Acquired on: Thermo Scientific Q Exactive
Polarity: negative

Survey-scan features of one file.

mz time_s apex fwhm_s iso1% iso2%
325.184 118 1.1e6 12 18 4
339.200 118 6.4e5 11 17 4
172.991 118 7.8e5 9 7 4
311.169 120 1.1e6 12 16 4
126.905 123 1.3e6 17 - -
248.080 130 5.4e5 5 21 -
246.008 134 8.8e5 6 8 4
327.233 136 1.0e6 6 20 -
311.296 137 6.0e5 5 18 -
303.233 138 2.3e6 5 18 -
248.023 138 7.1e6 7 8 4
110.976 139 9.9e5 15 - -
283.264 139 5.8e7 6 20 2
281.249 139 3.8e6 5 18 -
279.233 140 2.2e6 5 19 -
269.249 140 5.8e5 5 20 -
388.155 140 5.1e5 8 24 -
255.233 141 6.4e7 5 17 1
315.254 141 5.2e5 5 15 6
241.217 142 4.9e5 5 17 -
695.312 143 1.6e6 7 34 -
299.202 143 7.6e5 5 19 -
227.202 144 1.3e6 5 14 -
627.521 146 1.3e6 8 37 -
297.243 146 4.7e5 5 18 -
129.056 148 2.3e6 9 7 -
199.170 148 6.8e5 7 12 -
205.160 149 3.3e6 5 15 1
165.041 151 8.4e5 8 - -
283.080 151 6.1e5 8 22 -
313.079 151 1.1e6 5 5 15
311.296 151 5.9e5 7 19 -
367.213 151 5.7e5 5 23 -
445.353 152 3.6e6 6 30 3
437.240 152 1.4e6 8 27 -
223.028 152 1.1e6 3 - -
301.166 152 5.4e5 6 20 -
389.050 152 5.2e5 3 - -
434.266 152 1.0e7 6 21 4
417.593 152 2.7e6 6 26 -
361.187 152 5.3e5 5 17 -
374.245 153 1.3e7 7 22 2
403.306 153 5.3e6 10 23 -
417.048 153 2.9e6 3 27 -
119.017 153 1.2e6 6 - -
456.169 153 6.4e5 5 - -
454.171 153 6.1e5 6 - -
417.322 153 3.5e8 8 26 3
439.225 153 4.2e6 6 21 3
437.227 153 3.7e6 6 25 -
80.917 154 1.6e7 9 - -
417.053 154 2.5e6 3 30 -
417.598 154 2.0e6 3 25 -
239.060 154 1.6e6 7 9 14
357.301 154 1.5e6 8 27 -
223.028 154 1.3e6 4 4 11
723.595 154 6.9e5 6 49 -
410.222 154 5.6e5 6 38 34
283.264 155 4.5e7 8 19 2
420.296 155 3.0e6 8 21 -
695.564 155 1.8e6 5 47 12
106.041 155 1.1e6 3 - -
110.976 155 1.1e6 4 - -
390.050 155 9.0e5 2 20 -
401.291 155 5.5e5 8 - -
694.567 155 5.2e5 4 - -
78.919 155 1.4e7 9 - -
393.278 155 9.5e6 7 20 29
365.246 155 6.2e6 7 22 32
389.535 155 4.7e6 3 24 -
389.291 156 5.9e8 8 23 3
255.233 156 5.5e7 8 17 1
667.532 156 2.0e6 4 40 -
392.265 156 1.6e6 8 - -
409.196 156 1.6e6 8 21 102
329.270 156 1.4e6 8 25 -
146.966 156 1.2e6 8 - -
687.578 156 5.7e5 7 40 -
666.536 156 5.0e5 4 - -
375.275 156 5.2e6 9 22 -
389.045 156 5.0e6 8 23 4
431.301 157 1.4e6 7 29 -
110.976 157 8.9e5 7 - -
361.260 157 1.0e7 7 21 -
389.539 158 2.6e6 4 29 3
265.075 158 6.7e5 19 - -
227.202 159 7.2e5 9 - -
473.218 160 3.3e6 7 29 5
158.061 160 2.8e6 9 10 -
433.317 160 8.6e5 5 29 -
389.048 161 1.4e6 5 22 -
417.053 161 5.9e5 4 22 -
101.024 161 9.3e5 7 - -
126.905 162 8.6e5 15 - -
115.921 162 4.9e5 16 - -
135.045 162 9.4e5 12 - -
169.098 162 6.6e5 5 10 -
142.087 163 5.9e5 5 9 -
190.051 163 5.3e5 5 13 -
144.045 166 7.2e6 5 10 1
463.328 167 7.5e5 5 26 4
122.033 168 4.7e5 9 6 -
146.025 169 7.5e5 7 9 -
885.549 170 8.9e5 6 49 15
106.041 173 4.8e5 11 - -
345.088 174 1.1e6 9 11 -
174.056 174 5.3e5 5 12 -
365.247 175 6.6e5 5 16 29
393.278 175 5.1e5 5 24 28
92.928 177 2.3e6 24 - -
94.925 177 1.5e6 23 - -
134.895 178 3.8e6 10 - -
136.892 178 1.2e6 10 - -
159.056 178 1.1e6 5 11 -
96.970 178 8.4e5 20 - -
210.932 180 7.1e5 21 - -
73.029 181 7.6e5 76 - -
208.935 181 1.7e6 21 - -
105.989 182 4.7e5 34 - -
141.017 183 2.4e6 27 4 1
99.006 183 5.2e5 24 - -
130.087 185 1.7e6 53 - -
85.999 191 2.2e6 48 - -
157.998 194 4.8e5 4 - -
119.017 197 1.3e6 57 - -
76.970 199 5.0e5 58 - -
157.997 200 9.1e5 15 - -
158.124 201 7.5e5 4 12 -
83.025 201 5.5e5 68 3 -
106.041 202 5.3e5 5 5 -
157.998 204 9.1e5 4 11 -
155.062 205 1.6e6 22 11 -
145.049 205 1.3e6 24 5 -
158.061 206 7.5e7 25 11 1
130.066 206 2.8e6 25 - -
144.045 207 1.3e7 23 - -
129.056 207 2.3e6 25 8 -
283.264 209 8.9e6 20 - -
126.905 210 6.2e5 63 - -
284.268 211 1.8e6 18 8 -
157.998 211 8.1e5 2 - -
158.125 212 9.1e5 8 - -
281.249 213 1.6e6 23 19 -
158.125 213 6.4e5 2 - -
253.217 215 1.0e6 37 - -
158.124 216 5.2e5 2 - -
255.233 216 1.4e7 33 17 1
158.124 217 4.8e5 4 - -
106.041 222 5.0e5 2 - -
112.052 225 8.3e5 121 - -
213.052 226 1.2e6 31 8 -
101.024 226 8.2e5 30 - -
146.966 235 6.0e5 18 - -
241.217 235 1.1e6 28 14 -
227.202 236 2.1e6 19 15 1
417.322 236 1.1e6 38 22 3
135.045 238 8.7e5 21 - -
159.056 238 7.9e5 10 10 -
167.061 238 6.1e5 7 11 -
160.040 239 9.7e5 13 10 -
199.170 240 2.3e6 9 13 -
311.169 240 1.4e6 14 16 4
325.184 240 1.2e6 14 18 4
265.148 240 6.3e5 16 13 -
339.200 241 7.7e5 13 19 4
297.153 241 6.6e5 13 15 5
166.051 241 5.3e5 6 - -
345.088 242 1.6e6 9 10 3
171.139 242 1.0e6 6 9 -
87.009 242 9.7e5 9 7 13
90.019 242 8.0e5 9 - -
171.056 242 7.3e5 16 13 -
163.076 242 7.0e5 6 8 -
269.212 242 7.0e5 6 14 -
146.025 242 4.8e5 19 - -
217.062 242 4.7e5 6 - -
190.051 244 1.9e6 7 10 25
172.040 244 1.4e6 7 10 -
174.056 244 1.2e6 7 12 -
169.098 244 8.9e5 6 - -
142.087 244 5.8e5 6 - -
333.092 244 5.8e5 6 - -
218.046 244 5.5e5 6 - -
145.041 245 7.6e5 6 10 -
214.072 245 5.8e5 4 - -
146.061 245 5.4e5 6 8 -
95.025 247 4.8e6 6 5 -
241.073 247 3.5e6 6 12 -
152.035 247 1.5e6 7 7 -
182.046 247 1.3e6 6 7 6
87.973 247 9.7e5 9 - -
115.076 247 7.8e5 45 7 -
766.540 247 7.6e5 7 47 11
265.075 247 6.3e5 9 7 -
164.035 247 6.3e5 7 6 -
248.980 247 5.0e5 9 - -
301.983 247 5.0e5 7 - -
101.061 248 5.8e5 175 - -
94.981 252 1.7e6 28 - -
155.002 252 1.0e6 62 - -
134.895 254 9.0e5 19 - -
141.017 254 6.5e5 56 - -
119.017 254 5.3e5 48 - -
121.041 257 1.7e6 7 7 -
106.041 257 5.1e5 32 - -
96.970 258 5.6e5 44 - -
406.167 263 6.0e6 10 26 3
168.067 381 7.1e6 46 9 -
150.056 381 2.8e6 46 9 -
204.043 382 1.7e6 47 - -
206.040 382 5.7e5 46 - -
166.051 385 7.0e5 47 - -
138.056 387 5.3e5 43 - -
201.055 398 6.5e5 21 - -
329.483 419 2.2e6 67 - -
328.484 419 1.9e6 63 - -
409.986 419 1.4e6 30 40 49
464.986 419 1.3e6 31 24 29
357.982 419 1.1e6 39 - -
460.993 419 1.1e6 21 - -
327.486 419 9.7e5 69 - -
463.988 419 9.4e5 36 - -
383.485 419 8.8e5 47 - -
461.991 419 8.5e5 30 - -
498.991 419 8.3e5 39 10 48
305.977 419 8.2e5 56 - -
358.980 419 8.2e5 40 - -
499.656 419 7.2e5 19 11 26
497.659 419 6.4e5 37 15 -
436.488 419 6.2e5 33 - -
353.988 419 6.0e5 72 - -
491.488 419 5.1e5 60 - -
302.981 419 4.8e5 24 - -
140.976 421 1.1e7 60 - -
142.973 421 1.0e7 59 - -
195.976 421 8.7e6 76 - -
70.946 421 7.3e6 60 - -
193.979 421 6.8e6 76 - -
87.973 421 6.6e6 53 - -
72.943 421 5.5e6 62 - -
89.970 421 4.7e6 46 - -
197.973 421 4.3e6 69 - -
144.970 421 3.3e6 62 - -
301.983 421 2.5e6 59 - -
123.949 421 2.3e6 41 - -
354.986 421 2.2e6 44 - -
356.983 421 2.2e6 54 - -
248.979 421 2.2e6 54 - -
125.946 421 2.1e6 46 - -
303.980 421 2.1e6 63 - -
330.482 421 1.9e6 65 - -
355.985 421 1.9e6 60 - -
462.990 421 1.8e6 37 - -
250.976 421 1.4e6 59 - -
246.982 421 1.3e6 56 - -
106.923 421 1.2e6 47 - -
299.986 421 1.2e6 36 - -
108.920 421 1.2e6 59 - -
331.480 421 1.1e6 49 - -
407.989 421 1.1e6 24 - -
199.970 421 1.0e6 53 - -
74.940 421 1.0e6 54 - -
382.486 421 8.9e5 30 - -
515.992 421 8.6e5 30 44 88
489.491 421 7.7e5 59 - -
91.967 421 7.4e5 50 - -
127.943 421 7.3e5 46 - -
408.988 421 7.0e5 40 - -
498.325 421 7.0e5 39 15 95
490.490 421 6.5e5 54 - -
384.483 421 6.3e5 46 - -
381.488 421 6.1e5 39 - -
695.333 421 6.1e5 21 - -
435.489 421 5.8e5 33 - -
694.668 421 5.7e5 23 - -
488.493 421 5.6e5 57 - -
836.009 421 5.6e5 20 55 108
437.486 421 5.4e5 39 - -
694.002 421 5.2e5 23 23 93
427.654 421 4.7e5 13 - -
117.019 422 2.8e6 9 5 -
123.048 422 2.0e6 10 - -
128.035 422 1.9e6 11 8 -
159.085 422 1.7e6 11 10 -
158.082 422 1.0e6 11 - -
108.029 422 9.7e5 11 - -
145.070 422 9.0e5 11 - -
131.035 422 6.9e5 9 - -
75.008 424 1.4e6 26 6 -
77.015 424 1.2e6 13 - -
129.056 424 1.1e6 19 6 -
187.097 424 6.4e5 10 - -
116.035 424 4.8e5 13 - -
101.024 425 3.0e6 9 4 10
92.928 427 3.6e6 23 - -
94.925 427 2.5e6 21 - -
96.922 427 4.7e5 19 - -
73.029 428 1.1e6 59 4 -
255.233 429 1.7e6 249 16 -
115.076 429 6.4e5 96 - -
166.051 429 6.1e5 13 8 -
90.019 429 6.0e5 42 - -
164.035 429 5.7e5 7 - -
169.070 429 4.7e5 11 - -
219.037 431 6.5e6 13 - -
221.034 431 2.1e6 13 - -
134.895 431 2.0e6 20 - -
182.930 431 1.5e6 7 13 44
190.037 431 1.3e6 11 6 -
234.048 431 9.5e5 10 - -
155.911 431 8.3e5 6 12 80
136.892 431 6.7e5 19 - -
96.970 431 6.1e5 29 - -
115.040 431 6.0e5 156 - -
87.045 431 5.9e5 80 5 -
218.034 431 5.4e5 13 - -
105.038 431 5.1e5 153 - -
208.934 432 9.0e5 17 - -
209.949 432 8.8e5 7 11 13
143.108 432 7.1e5 378 - -
157.123 432 7.1e5 374 - -
101.061 434 6.0e5 122 - -
118.041 437 8.2e5 41 - -
136.052 437 5.1e5 38 - -
279.039 441 1.6e6 9 9 33
243.062 441 7.3e5 9 12 -
183.060 441 6.5e5 36 - -
142.051 444 5.6e5 13 9 -
134.047 448 5.3e5 16 6 -
89.024 460 3.0e6 32 6 9
92.034 461 2.3e6 26 - -
157.037 463 1.1e6 10 5 -
103.040 466 1.0e7 12 4 1
205.098 476 4.7e5 9 12 -
218.103 498 4.5e7 10 10 1
281.099 498 2.8e6 9 10 1
437.214 498 1.8e6 7 17 3
254.080 498 9.0e5 9 8 29
171.114 498 8.7e5 10 8 -
146.082 498 8.3e5 10 7 -
300.106 498 5.5e5 10 13 -
144.103 501 4.9e5 13 8 -
164.137 519 6.3e5 18 - -
203.082 521 1.7e7 14 12 1
116.050 521 1.1e6 14 - -
116.035 522 6.2e5 17 5 -
204.064 522 5.3e5 20 9 -
164.072 524 1.8e8 15 10 -
147.045 524 7.7e6 15 10 1
246.075 524 2.5e6 20 11 -
190.037 524 1.9e6 24 7 -
106.041 524 6.6e5 6 - -
165.069 524 6.3e5 15 10 4
445.091 524 5.2e5 13 22 41
340.034 525 9.5e5 17 13 36
351.133 525 6.8e5 13 19 -
123.902 526 6.2e5 23 - -
164.138 529 1.6e6 13 10 -
141.017 533 1.3e7 182 5 1
164.004 533 1.0e6 9 - -
83.025 533 5.4e5 121 - -
130.040 541 7.8e5 6 - -
121.029 543 2.7e6 618 - -
130.134 545 5.4e6 7 7 -
288.077 546 6.0e5 18 13 -
130.087 548 4.7e8 15 7 -
212.090 548 4.3e6 17 9 -
283.164 548 1.7e6 11 13 -
306.049 548 9.5e5 15 10 37
377.123 548 8.0e5 11 12 39
226.075 548 7.4e5 14 6 -
261.182 548 7.3e5 11 13 -
131.084 549 1.7e6 14 9 -
170.080 549 7.4e5 17 9 -
130.040 552 5.9e6 13 7 -
283.264 552 9.4e5 176 - -
75.008 553 8.1e5 30 - -
130.135 557 2.5e6 7 10 -
130.040 559 2.3e6 8 - -
130.039 574 4.5e6 8 7 -
128.035 576 4.4e6 20 5 -
169.098 576 9.5e5 10 8 -
212.090 577 3.8e6 17 8 -
119.017 577 1.9e6 22 - -
283.164 577 1.4e6 13 12 -
226.075 577 6.7e5 14 4 -
170.080 577 5.6e5 15 9 -
130.087 579 4.4e8 15 7 -
306.049 579 8.1e5 17 10 45
288.077 579 5.3e5 18 - -
377.123 579 5.2e5 13 15 31
131.084 580 1.6e6 15 8 -
123.902 580 5.9e5 25 - -
130.040 581 5.6e6 11 7 -
115.040 584 5.0e5 6 - -
130.041 587 5.4e5 8 - -
75.008 590 8.4e5 77 - -
148.044 598 1.6e7 24 5 5
230.047 600 7.5e5 20 7 5
130.040 603 5.9e5 6 - -
